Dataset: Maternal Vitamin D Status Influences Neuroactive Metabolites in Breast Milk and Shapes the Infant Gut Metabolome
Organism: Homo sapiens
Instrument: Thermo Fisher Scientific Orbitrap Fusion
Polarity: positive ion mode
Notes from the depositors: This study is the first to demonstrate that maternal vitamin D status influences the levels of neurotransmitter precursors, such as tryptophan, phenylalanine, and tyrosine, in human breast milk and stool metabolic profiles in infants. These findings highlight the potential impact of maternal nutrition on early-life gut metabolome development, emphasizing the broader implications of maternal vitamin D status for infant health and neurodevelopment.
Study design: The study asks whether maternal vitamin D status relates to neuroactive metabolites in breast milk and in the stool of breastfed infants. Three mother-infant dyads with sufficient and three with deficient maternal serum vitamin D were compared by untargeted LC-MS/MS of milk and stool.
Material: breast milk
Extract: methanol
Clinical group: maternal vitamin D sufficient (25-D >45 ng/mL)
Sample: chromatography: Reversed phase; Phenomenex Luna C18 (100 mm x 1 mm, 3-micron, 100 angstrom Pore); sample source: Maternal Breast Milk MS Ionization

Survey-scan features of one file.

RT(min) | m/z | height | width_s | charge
30.23 | 139.9880 | 8.5e4 | 2 | -
30.23 | 111.5220 | 2.1e4 | 5 | -
30.23 | 129.0546 | 1.5e4 | 13 | -
30.24 | 146.9803 | 1.1e5 | 6 | -
30.24 | 338.3418 | 8.0e4 | 3 | 1
30.24 | 643.5868 | 7.8e4 | 3 | 1
30.24 | 517.3920 | 7.3e4 | 2 | 1
30.24 | 147.9311 | 6.0e4 | 16 | -
30.24 | 580.4932 | 4.9e4 | 3 | -
30.24 | 613.1814 | 3.6e4 | 6 | 1
30.24 | 617.4805 | 2.6e4 | 2 | 1
30.24 | 577.3950 | 2.6e4 | 2 | 1
30.24 | 639.5553 | 2.3e4 | 2 | 1
30.24 | 531.4077 | 2.3e4 | 2 | -
30.24 | 530.4647 | 2.2e4 | 2 | -
30.24 | 537.5353 | 2.1e4 | 2 | 1
30.24 | 641.5714 | 1.8e4 | 2 | 1
30.24 | 595.4056 | 1.8e4 | 3 | 1
30.24 | 130.1591 | 1.7e4 | 23 | -
30.24 | 434.3008 | 1.7e4 | 2 | -
30.24 | 571.4333 | 1.7e4 | 2 | -
30.24 | 158.9861 | 1.7e4 | 7 | -
30.24 | 522.5971 | 1.7e4 | 2 | -
30.24 | 573.4545 | 1.6e4 | 3 | -
30.24 | 605.4262 | 1.5e4 | 2 | -
30.24 | 543.4077 | 1.5e4 | 2 | -
30.24 | 380.2363 | 1.4e4 | 4 | -
30.24 | 641.4777 | 1.2e4 | 6 | -
30.24 | 507.4022 | 1.2e4 | 5 | -
30.26 | 125.0903 | 2.0e4 | 220 | -
30.28 | 112.0180 | 1.0e5 | 2 | -
30.28 | 100.5100 | 4.2e4 | 6 | -
30.28 | 249.1479 | 2.4e4 | 6 | 2
30.28 | 132.1019 | 1.4e4 | 6 | -
30.28 | 113.0168 | 1.3e4 | 14 | -
30.31 | 146.9803 | 1.0e5 | 5 | -
30.34 | 547.4391 | 2.2e4 | 4 | 1
30.34 | 115.9641 | 2.2e4 | 24 | -
30.34 | 434.3009 | 1.6e4 | 4 | -
30.37 | 146.9803 | 9.7e4 | 2 | -
30.37 | 112.0180 | 7.0e4 | 3 | -
30.38 | 537.5353 | 2.4e4 | 4 | -
30.38 | 115.9641 | 1.7e4 | 2 | -
30.40 | 146.9803 | 1.0e5 | 2 | -
30.42 | 632.5454 | 2.2e4 | 4 | -
30.43 | 111.0204 | 1.1e5 | 3 | -
30.46 | 112.0180 | 1.0e5 | 6 | -
30.47 | 146.9803 | 1.2e5 | 4 | -
30.47 | 162.0761 | 7.5e4 | 21 | 1
30.47 | 188.9577 | 7.4e4 | 63 | 1
30.47 | 147.9311 | 6.6e4 | 24 | -
30.47 | 100.5100 | 4.3e4 | 4 | -
30.47 | 121.9662 | 3.8e4 | 95 | -
30.47 | 184.9856 | 3.2e4 | 6 | -
30.47 | 379.2385 | 2.7e4 | 10 | 2
30.47 | 207.1241 | 2.6e4 | 8 | -
30.47 | 138.0174 | 2.2e4 | 32 | -
30.47 | 144.0655 | 1.6e4 | 4 | -
30.47 | 437.2356 | 1.6e4 | 5 | -
30.48 | 114.0914 | 2.9e4 | 71 | -
30.48 | 111.5220 | 2.0e4 | 8 | -
30.48 | 518.3946 | 1.9e4 | 2 | -
30.48 | 336.3261 | 1.8e4 | 8 | -
30.48 | 310.3105 | 1.7e4 | 5 | -
30.48 | 434.3008 | 1.5e4 | 4 | -
30.48 | 614.1789 | 1.3e4 | 6 | -
30.48 | 300.2018 | 1.2e4 | 3 | -
30.51 | 586.4520 | 2.9e4 | 8 | -
30.51 | 380.2364 | 1.5e4 | 11 | -
30.51 | 621.4329 | 1.4e4 | 8 | -
30.51 | 605.4261 | 1.5e4 | 4 | -
30.53 | 514.4251 | 1.7e4 | 8 | -
30.53 | 561.4508 | 1.6e4 | 7 | -
30.57 | 143.9809 | 1.4e4 | 2 | -
30.58 | 144.9823 | 9.9e4 | 3 | -
30.64 | 255.1478 | 1.2e4 | 2 | -
30.65 | 637.5007 | 8.5e4 | 3 | 1
30.65 | 550.6284 | 2.8e4 | 3 | 1
30.65 | 537.5351 | 2.8e4 | 3 | -
30.65 | 617.4803 | 1.9e4 | 3 | 1
30.65 | 639.5557 | 1.8e4 | 3 | -
30.65 | 365.1054 | 1.7e4 | 3 | 1
30.65 | 522.5970 | 1.4e4 | 3 | -
30.65 | 621.4329 | 1.4e4 | 3 | -
30.65 | 632.5070 | 1.3e4 | 4 | -
30.65 | 514.4254 | 1.2e4 | 3 | -
30.69 | 146.9803 | 1.2e5 | 6 | -
30.69 | 112.0180 | 9.6e4 | 3 | -
30.69 | 129.0546 | 1.4e4 | 6 | -
30.69 | 283.1751 | 1.2e4 | 6 | -
30.72 | 411.7972 | 1.5e4 | 5 | -
30.72 | 412.2988 | 1.3e4 | 3 | -
30.73 | 146.9803 | 1.1e5 | 4 | -
30.73 | 114.0914 | 2.5e4 | 13 | -
30.73 | 144.0655 | 1.6e4 | 5 | -
30.73 | 132.1019 | 1.4e4 | 2 | -
30.73 | 344.2279 | 1.2e4 | 15 | -
30.74 | 379.7399 | 1.9e4 | 3 | -
30.74 | 255.1479 | 1.2e4 | 4 | -
30.81 | 141.9833 | 7.7e4 | 24 | -
30.83 | 146.9803 | 1.2e5 | 3 | -
30.84 | 380.2365 | 1.8e4 | 4 | -
30.84 | 129.0547 | 1.8e4 | 2 | -
30.84 | 199.1805 | 1.3e4 | 7 | -
30.85 | 433.2983 | 1.2e5 | 6 | 1
30.85 | 603.4824 | 7.8e4 | 4 | 1
30.85 | 141.9833 | 7.7e4 | 2 | -
30.85 | 612.1812 | 7.5e4 | 4 | 1
30.85 | 603.4922 | 5.6e4 | 2 | -
30.85 | 379.2386 | 3.7e4 | 4 | -
30.85 | 121.9662 | 3.4e4 | 30 | -
30.85 | 550.6282 | 2.4e4 | 4 | 1
30.85 | 115.9641 | 2.4e4 | 49 | -
30.85 | 409.2714 | 2.3e4 | 7 | -
30.85 | 632.5449 | 2.3e4 | 2 | -
30.85 | 577.3950 | 2.1e4 | 6 | 1
30.85 | 639.5555 | 2.0e4 | 2 | -
30.85 | 339.3452 | 1.9e4 | 4 | -
30.85 | 167.9864 | 1.8e4 | 5 | -
30.85 | 411.7972 | 1.7e4 | 4 | -
30.85 | 631.1127 | 1.7e4 | 4 | -
30.85 | 638.2147 | 1.4e4 | 4 | -
30.85 | 605.4261 | 1.3e4 | 5 | -
30.85 | 543.4076 | 1.2e4 | 2 | -
30.87 | 132.1019 | 1.9e4 | 4 | -
30.88 | 228.1958 | 2.1e4 | 8 | 1
30.88 | 641.5711 | 1.5e4 | 2 | -
30.88 | 514.4252 | 1.2e4 | 4 | -
30.92 | 146.9803 | 1.1e5 | 8 | -
30.93 | 112.0180 | 1.0e5 | 4 | -
30.93 | 100.5100 | 5.0e4 | 5 | -
30.93 | 184.9856 | 3.5e4 | 5 | -
30.93 | 114.0914 | 2.6e4 | 11 | -
30.93 | 111.5220 | 2.6e4 | 11 | -
30.93 | 393.2095 | 2.4e4 | 6 | -
30.93 | 166.0975 | 1.8e4 | 11 | -
30.93 | 130.1591 | 1.7e4 | 12 | -
30.93 | 186.9811 | 1.6e4 | 6 | -
30.93 | 195.0876 | 1.5e4 | 3 | -
30.93 | 641.5711 | 1.4e4 | 3 | -
30.93 | 223.0637 | 1.3e4 | 5 | -
30.93 | 129.0546 | 1.3e4 | 5 | -
30.93 | 116.0706 | 1.3e4 | 7 | -
30.94 | 563.4666 | 1.0e5 | 4 | -
30.94 | 603.4824 | 7.3e4 | 3 | -
30.94 | 338.3417 | 6.9e4 | 3 | 1
30.94 | 434.3013 | 2.8e4 | 4 | -
30.94 | 144.0655 | 2.1e4 | 4 | -
30.94 | 171.1492 | 1.7e4 | 11 | -
30.94 | 631.5038 | 1.5e4 | 4 | -
30.94 | 522.5969 | 1.4e4 | 3 | 1
30.94 | 223.9884 | 1.3e4 | 7 | -
30.94 | 174.0761 | 1.2e4 | 3 | -
31.00 | 547.4391 | 2.3e4 | 7 | -
31.01 | 637.5007 | 1.1e5 | 7 | 1
31.01 | 643.5867 | 6.1e4 | 11 | -
31.01 | 517.3921 | 5.7e4 | 6 | -
31.01 | 529.4613 | 4.6e4 | 6 | -
31.01 | 604.4857 | 4.3e4 | 6 | -
31.01 | 537.5351 | 3.7e4 | 9 | 1
31.01 | 550.6284 | 3.4e4 | 3 | 1
31.01 | 632.5454 | 3.0e4 | 9 | -
31.01 | 639.5555 | 2.6e4 | 6 | -
31.01 | 617.4804 | 2.2e4 | 13 | -
31.01 | 615.4645 | 1.8e4 | 3 | -
31.01 | 621.5196 | 1.8e4 | 2 | -
31.01 | 514.4252 | 1.6e4 | 2 | -
31.04 | 530.4648 | 1.5e4 | 6 | -
31.04 | 631.1128 | 1.4e4 | 4 | -
31.05 | 209.0130 | 2.2e4 | 8 | -
31.05 | 518.3944 | 1.8e4 | 4 | -
31.05 | 561.4509 | 1.4e4 | 9 | -
31.05 | 129.0546 | 1.3e4 | 7 | -
31.06 | 100.5100 | 3.3e4 | 2 | -
31.07 | 162.0761 | 5.9e4 | 4 | -
31.07 | 434.3010 | 3.7e4 | 4 | -
31.07 | 195.1227 | 2.0e4 | 3 | -
31.07 | 158.1540 | 1.3e4 | 4 | -
31.07 | 615.5188 | 1.2e4 | 10 | -
31.08 | 139.9879 | 1.1e5 | 4 | -
31.08 | 559.4330 | 1.4e4 | 6 | -
31.08 | 614.1785 | 1.3e4 | 10 | -
31.12 | 547.4391 | 2.8e4 | 2 | 1
31.16 | 139.9879 | 1.1e5 | 4 | -
31.17 | 100.5100 | 4.9e4 | 7 | -
31.18 | 112.0180 | 1.1e5 | 6 | -
31.18 | 132.1020 | 1.8e4 | 4 | -
31.18 | 160.0968 | 1.2e4 | 2 | -
31.25 | 637.5007 | 7.0e4 | 7 | -
31.25 | 632.5452 | 2.0e4 | 7 | -
31.26 | 146.9803 | 9.8e4 | 6 | -
31.26 | 522.5971 | 1.4e4 | 12 | -
31.27 | 638.5041 | 3.1e4 | 7 | -
31.31 | 100.5100 | 3.7e4 | 2 | -
31.32 | 112.0180 | 1.0e5 | 3 | -
31.32 | 638.2148 | 1.6e4 | 7 | -
31.36 | 114.0914 | 2.5e4 | 19 | -
31.36 | 144.0655 | 1.8e4 | 3 | -
31.37 | 631.5037 | 1.4e4 | 14 | -
31.37 | 561.4510 | 1.2e4 | 6 | -
